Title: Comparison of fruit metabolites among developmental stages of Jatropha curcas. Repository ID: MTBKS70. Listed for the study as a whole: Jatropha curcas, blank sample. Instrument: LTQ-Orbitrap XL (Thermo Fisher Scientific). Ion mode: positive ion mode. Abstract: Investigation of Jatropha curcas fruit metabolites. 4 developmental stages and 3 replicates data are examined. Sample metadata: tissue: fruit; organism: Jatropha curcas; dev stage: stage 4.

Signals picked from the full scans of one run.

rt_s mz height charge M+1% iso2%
1196 317.138 4.8e4 - - -
1196 1092.490 3.8e4 2 130 -
1197 563.233 6.4e4 - - -
1197 682.554 4.3e4 2 59 -
1197 543.207 3.4e4 - - -
1197 819.916 3.3e4 - - -
1199 359.229 2.8e5 1 17 -
1199 1115.106 1.3e5 1 57 22
1199 1302.155 9.4e4 1 72 -
1199 725.208 9.0e4 1 41 -
1199 1285.128 6.6e4 1 60 -
1199 238.201 4.7e4 - - -
1201 171.149 3.4e5 - - -
1201 330.239 3.9e4 - - -
1203 605.150 1.8e5 1 30 -
1203 299.076 8.2e4 - - -
1203 437.108 4.7e4 - - -
1203 622.176 4.2e4 - - -
1203 282.021 4.1e4 - - -
1203 412.202 3.3e4 - - -
1205 867.213 2.8e5 1 47 16
1205 371.206 1.7e5 1 19 -
1205 439.181 1.1e5 - - -
1205 456.208 8.4e4 - - -
1205 204.027 5.5e4 - - -
1205 307.102 5.0e4 - - -
1205 531.171 4.0e4 - - -
1205 176.032 3.7e4 - - -
1207 357.118 5.3e4 - - -
1207 145.035 3.8e4 - - -
1207 1013.271 3.8e4 - - -
1208 1155.277 8.1e4 1 74 21
1210 339.108 1.3e5 - - -
1210 147.044 9.4e4 - - -
1210 563.210 7.8e4 - - -
1210 380.182 5.4e4 - - -
1210 387.129 5.0e4 - - -
1210 369.118 4.5e4 - - -
1212 335.134 2.3e5 1 13 -
1212 523.217 2.0e5 1 26 -
1212 370.171 1.8e5 - - -
1212 331.154 1.4e5 - - -
1212 177.112 1.3e5 - - -
1212 353.144 1.2e5 - - -
1212 290.091 7.3e4 - - -
1212 183.102 6.3e4 - - -
1212 565.186 5.7e4 - - -
1212 505.207 5.6e4 - - -
1212 207.102 5.0e4 - - -
1212 546.054 4.4e4 2 55 -
1212 345.154 4.0e4 - - -
1212 611.192 4.0e4 - - -
1212 993.082 3.9e4 1 64 -
1212 819.089 3.8e4 1 36 -
1212 343.154 3.7e4 - - -
1212 409.071 3.3e4 - - -
1216 188.107 2.2e5 1 21 -
1216 572.234 1.1e5 - - -
1216 323.113 7.9e4 - - -
1216 415.449 5.2e4 - - -
1216 407.228 4.4e4 - - -
1216 546.613 4.4e4 - - -
1216 553.261 3.8e4 - - -
1216 619.093 3.6e4 - - -
1216 245.175 3.6e4 - - -
1216 633.072 3.5e4 - - -
1218 206.131 8.4e4 - - -
1218 476.307 7.4e4 - - -
1218 439.307 5.2e4 - - -
1219 205.130 8.2e4 - - -
1219 131.049 5.7e4 - - -
1219 205.143 4.9e4 - - -
1219 1331.234 4.8e4 - - -
1219 158.006 3.7e4 - - -
1219 625.177 3.4e4 - - -
1221 834.100 6.0e4 - - -
1221 434.202 5.1e4 - - -
1223 603.543 1.2e5 2 57 -
1225 1127.107 3.4e5 1 52 17
1225 624.057 1.5e5 2 44 -
1225 1149.088 1.5e5 1 45 21
1225 1109.096 1.1e5 1 54 22
1225 1165.063 7.5e4 1 50 -
1225 1238.097 6.4e4 1 63 -
1225 616.068 5.7e4 2 54 -
1225 915.979 5.1e4 3 155 -
1227 339.108 2.5e5 1 21 -
1227 632.043 9.1e4 2 53 -
1227 746.393 7.7e4 1 28 -
1227 147.044 5.4e4 - - -
1227 279.170 4.8e4 - - -
1227 1186.143 3.5e4 - - -
1228 319.152 1.7e5 3 41 -
1228 478.225 1.2e5 2 63 -
1228 331.154 1.1e5 1 17 -
1228 439.181 5.0e4 - - -
1228 456.208 3.4e4 - - -
1230 558.255 3.7e5 1 33 -
1230 412.218 2.5e5 1 21 -
1230 595.166 1.4e5 - - -
1230 523.217 1.2e5 1 18 -
1230 389.217 8.7e4 - - -
1230 183.102 5.4e4 - - -
1230 422.145 4.9e4 - - -
1230 207.102 4.5e4 - - -
1230 563.210 4.3e4 - - -
1230 209.154 3.5e4 - - -
1230 295.102 3.5e4 - - -
1230 565.186 3.4e4 - - -
1230 343.154 3.3e4 - - -
1232 482.184 2.1e5 1 26 -
1232 512.712 7.5e4 - - -
1232 419.149 3.9e4 - - -
1234 1016.122 7.1e4 1 43 26
1234 272.531 6.2e4 - - -
1234 468.081 5.2e4 - - -
1234 332.218 4.8e4 - - -
1234 921.167 4.1e4 - - -
1234 577.190 3.6e4 - - -
1235 572.234 2.1e5 1 27 -
1235 829.074 1.5e5 1 43 -
1235 471.090 1.1e5 - - -
1235 264.544 1.0e5 2 40 -
1235 590.114 7.4e4 1 28 -
1235 341.123 5.5e4 - - -
1235 1034.466 5.0e4 2 103 -
1235 256.556 3.6e4 - - -
1237 130.008 2.9e5 - - -
1237 323.113 1.2e5 1 19 -
1237 357.118 6.8e4 - - -
1237 1122.127 5.2e4 1 63 -
1239 959.102 2.4e5 1 51 17
1239 1147.152 7.8e4 1 34 -
1239 387.129 7.3e4 - - -
1239 831.090 5.9e4 1 39 -
1239 102.093 4.0e4 - - -
1241 731.161 3.7e5 1 39 8
1241 595.166 1.3e5 1 32 -
1241 201.008 5.9e4 - - -
1243 132.004 1.4e5 - - -
1243 171.035 8.7e4 - - -
1245 411.951 8.7e4 - - -
1246 434.202 5.7e4 - - -
1246 218.102 5.3e4 - - -
1248 302.208 2.0e5 - - -
1248 1123.679 1.2e5 1 62 -
1248 849.761 1.1e5 3 96 -
1248 235.185 7.5e4 - - -
1248 1274.139 5.0e4 2 102 -
1248 207.985 4.9e4 - - -
1248 415.449 4.2e4 - - -
1248 207.138 4.1e4 - - -
1248 564.268 3.7e4 3 52 -
1250 225.149 5.3e4 - - -
1250 520.333 5.3e4 - - -
1250 686.323 3.9e4 - - -
1250 669.297 3.7e4 - - -
1250 548.598 3.4e4 3 54 -
1252 130.008 2.4e5 - - -
1252 572.234 1.2e5 - - -
1252 1184.128 1.1e5 1 61 20
1252 323.113 6.7e4 - - -
1252 316.223 5.3e4 - - -
1252 283.081 5.0e4 - - -
1252 529.704 4.4e4 - - -
1252 341.123 4.2e4 - - -
1254 997.080 3.3e5 1 53 14
1254 508.145 5.7e4 - - -
1254 1089.070 3.4e4 1 70 -
1256 491.119 2.5e5 1 26 -
1256 381.185 5.7e4 - - -
1256 588.265 3.9e4 - - -
1256 145.035 3.8e4 - - -
1257 1034.466 4.0e4 2 91 -
1259 801.080 2.8e5 1 48 10
1259 412.218 2.0e5 1 23 -
1259 197.081 1.3e5 - - -
1259 373.113 1.3e5 - - -
1259 988.130 1.1e5 - - -
1259 414.517 8.8e4 3 69 -
1259 390.140 8.4e4 - - -
1259 355.102 7.5e4 - - -
1259 1417.186 5.6e4 1 66 -
1259 789.115 5.0e4 1 58 -
1259 449.094 4.9e4 - - -
1259 806.141 3.6e4 - - -
1259 771.104 3.5e4 - - -
1259 584.198 3.4e4 - - -
1261 383.207 2.9e5 1 19 -
1261 265.143 2.1e5 1 15 -
1261 235.175 6.9e4 - - -
1263 279.170 1.9e5 - - -
1263 590.114 3.6e4 - - -
1265 412.174 6.6e4 - - -
1265 404.514 5.4e4 - - -
1265 305.066 4.6e4 - - -
1265 365.160 3.4e4 - - -
1268 516.029 5.5e4 - - -
1268 1155.101 4.8e4 1 38 -
1268 817.074 3.3e4 - - -
1270 397.169 3.5e5 2 33 -
1270 218.102 1.0e5 - - -
1270 863.640 9.3e4 - - -
1270 375.144 8.8e4 - - -
1270 451.160 4.7e4 - - -
1272 797.084 1.6e5 1 36 -
1272 989.120 9.2e4 - - -
1272 1021.038 6.3e4 - - -
1272 127.039 6.2e4 - - -
1272 553.032 4.7e4 2 69 -
1272 467.142 3.9e4 - - -
1273 992.070 1.1e5 - - -
1273 1294.455 6.0e4 - - -
1273 537.057 5.1e4 2 61 -
1273 532.519 5.0e4 - - -
1273 852.439 4.9e4 - - -
1273 524.533 4.5e4 2 59 -
1273 1029.587 4.1e4 1 46 -
1273 984.132 3.9e4 1 66 -
1275 545.046 1.7e5 2 58 -
1275 863.306 9.2e4 1 41 -
1275 863.974 6.6e4 - - -
1275 276.181 3.7e4 - - -
1277 619.093 3.2e5 1 29 -
1277 806.142 1.1e5 1 34 -
1277 477.249 1.0e5 1 31 -
1277 1099.107 5.6e4 - - -
1277 307.001 3.8e4 - - -
1278 1008.044 5.7e4 1 32 -
1278 1081.078 4.6e4 - - -
1278 1029.085 4.4e4 1 71 -
1280 769.089 1.3e5 1 38 -
1280 1294.957 9.2e4 1 52 -
1280 1295.458 7.1e4 1 30 -
1280 956.138 5.3e4 - - -
1280 252.087 5.0e4 - - -
1282 783.057 8.5e4 1 21 -
1282 799.026 6.1e4 1 27 -
1282 799.102 3.7e4 - - -
1284 991.067 2.6e5 - - -
1284 1007.041 1.1e5 - - -
1284 1080.075 1.1e5 - - -
1284 515.527 1.1e5 1 22 -
1284 517.538 7.8e4 2 41 -
1284 993.073 4.7e4 1 22 -
1284 357.227 4.1e4 - - -
1284 1022.041 3.9e4 1 25 -
1285 943.106 7.0e4 1 30 -
1285 1130.154 3.9e4 1 51 -
1289 213.112 5.7e4 - - -
1289 181.086 5.1e4 - - -
1289 285.550 5.1e4 - - -
1289 799.094 4.9e4 - - -
1291 508.145 2.9e5 1 20 -
1291 473.108 1.9e5 1 25 -
1291 315.196 9.7e4 1 21 -
1291 147.044 6.5e4 - - -
1291 799.034 5.7e4 1 68 -
1291 561.082 5.7e4 - - -
1291 1014.143 3.9e4 - - -
1291 513.100 3.8e4 - - -
1291 1476.224 3.8e4 - - -
1292 491.287 6.8e4 1 38 -
1292 588.265 5.5e4 - - -
1292 297.185 5.1e4 - - -
1292 282.021 4.2e4 - - -
1294 897.221 1.6e5 2 95 -
1294 487.243 1.4e5 2 54 -
1294 305.066 6.4e4 - - -
1294 898.726 3.6e4 - - -
1296 997.080 1.5e5 1 48 17
1296 825.357 1.2e5 1 46 -
1296 1184.128 5.9e4 1 48 28
1296 346.656 5.4e4 - - -
1296 227.164 4.5e4 - - -
1296 435.202 3.9e4 - - -
1298 130.008 2.6e5 - - -
1298 971.340 3.5e4 1 60 -
1300 882.216 2.5e5 2 102 -
1300 295.093 5.7e4 - - -
1301 375.170 5.1e4 2 59 -
1301 563.934 5.0e4 - - -
1301 446.292 3.7e4 - - -
1303 369.118 9.8e4 1 22 -
1303 410.202 8.9e4 1 15 31
1303 102.034 8.3e4 - - -
1303 307.102 6.2e4 - - -
1303 404.155 5.6e4 - - -
1303 608.385 3.3e4 - - -
1305 130.008 2.3e5 - - -
1305 755.073 3.4e4 - - -
1305 336.192 3.4e4 - - -
1308 235.175 5.3e4 - - -
1308 564.268 4.6e4 3 76 -
1308 579.171 4.0e4 1 46 -
1308 1139.653 3.6e4 - - -
1308 219.123 3.5e4 - - -
1310 859.342 2.4e5 1 44 -
1310 188.128 2.4e5 1 8 -
1310 163.075 1.7e5 - - -
1310 504.208 1.7e5 1 22 -
1310 170.118 1.1e5 - - -
1310 411.701 1.0e5 - - -
1310 914.214 6.4e4 2 74 -
1310 1146.755 6.0e4 - - -
1310 233.186 4.7e4 - - -
1310 511.139 3.8e4 - - -
1312 131.049 6.6e4 - - -
1312 420.223 4.8e4 - - -
1312 326.254 3.7e4 - - -
1312 553.596 3.3e4 - - -
1312 241.144 3.3e4 - - -
1314 691.280 8.9e4 2 61 -
1314 659.282 4.6e4 2 73 -
1314 273.097 4.1e4 - - -
1314 643.130 3.4e4 - - -
1315 676.274 2.5e5 2 77 -
1315 547.176 1.2e5 - - -
1315 545.199 9.5e4 1 24 -
1315 281.086 8.5e4 2 20 -
1315 313.144 8.2e4 - - -
1315 503.285 6.0e4 - - -
1315 538.156 5.3e4 - - -
1315 568.276 5.0e4 - - -
1315 493.207 4.8e4 - - -
1315 1125.685 4.6e4 - - -
1315 593.181 4.2e4 - - -
1315 702.297 3.5e4 - - -
1315 1071.520 3.4e4 2 118 -
1315 502.324 3.4e4 - - -
1317 521.129 2.5e5 1 22 -
1317 533.260 1.3e5 1 23 -
1317 1019.226 4.3e4 - - -
1317 479.155 3.9e4 - - -
1317 561.174 3.7e4 - - -
1319 507.280 2.5e5 1 27 -
1319 589.156 1.7e5 1 35 -
1319 375.238 1.3e5 1 22 -
1319 299.076 1.1e5 - - -
1319 437.108 8.5e4 1 22 -
1319 606.182 7.3e4 - - -
1319 213.185 5.9e4 - - -
1319 524.307 4.8e4 - - -
1321 235.175 6.5e4 - - -
1321 885.229 5.3e4 2 116 -
1321 433.099 3.6e4 - - -
1321 579.150 3.6e4 - - -
1322 483.045 7.1e4 - - -
1322 1373.233 5.0e4 1 51 -
1322 619.166 4.2e4 1 29 -
1322 986.184 3.7e4 1 66 -
1322 853.985 3.4e4 3 83 -
1324 965.084 1.2e5 1 45 21
1324 963.108 8.9e4 1 43 -
1324 490.040 5.5e4 2 54 -
1324 506.048 5.2e4 2 34 -
1324 570.255 4.8e4 - - -
1324 510.553 4.3e4 2 41 -
1324 502.564 4.3e4 - - -
1324 518.539 4.0e4 2 41 -
1326 445.302 2.0e5 - - -
1326 361.165 1.2e5 - - -
1328 505.264 1.1e5 - - -
1328 540.302 9.3e4 1 20 -
1328 211.169 5.0e4 - - -
1328 788.092 3.5e4 - - -
1328 373.222 3.3e4 - - -
1330 702.297 5.4e4 - - -
1330 471.186 4.8e4 - - -
1330 588.266 4.5e4 - - -
1330 213.112 4.2e4 - - -
1330 321.108 3.5e4 - - -
1330 993.062 3.4e4 1 46 -
1332 347.134 7.1e4 - - -
1332 1387.212 5.3e4 1 70 -
1334 455.095 6.9e4 - - -
1334 153.018 6.4e4 - - -
1334 256.547 6.3e4 - - -
1334 1000.164 3.3e4 1 42 -
1336 173.030 8.7e4 - - -
1336 977.087 6.0e4 1 45 -
1336 517.543 5.9e4 1 12 -
1336 979.064 4.1e4 - - -
1338 177.034 3.5e5 - - -
1340 813.079 9.3e4 1 33 -
1340 235.186 7.3e4 - - -
1340 415.198 4.9e4 - - -
1340 1000.127 3.8e4 1 44 -
1340 227.128 3.8e4 - - -
1340 102.090 3.7e4 - - -
1340 1138.122 3.3e4 - - -
1343 483.222 4.7e4 - - -
1345 464.203 1.0e5 1 33 -
1345 426.233 5.2e4 - - -
1345 462.698 5.0e4 - - -
1345 686.323 3.7e4 - - -
1347 134.987 1.2e5 - - -
1347 505.264 4.2e4 - - -
1351 177.034 3.4e5 - - -
1351 533.259 1.9e5 1 31 -
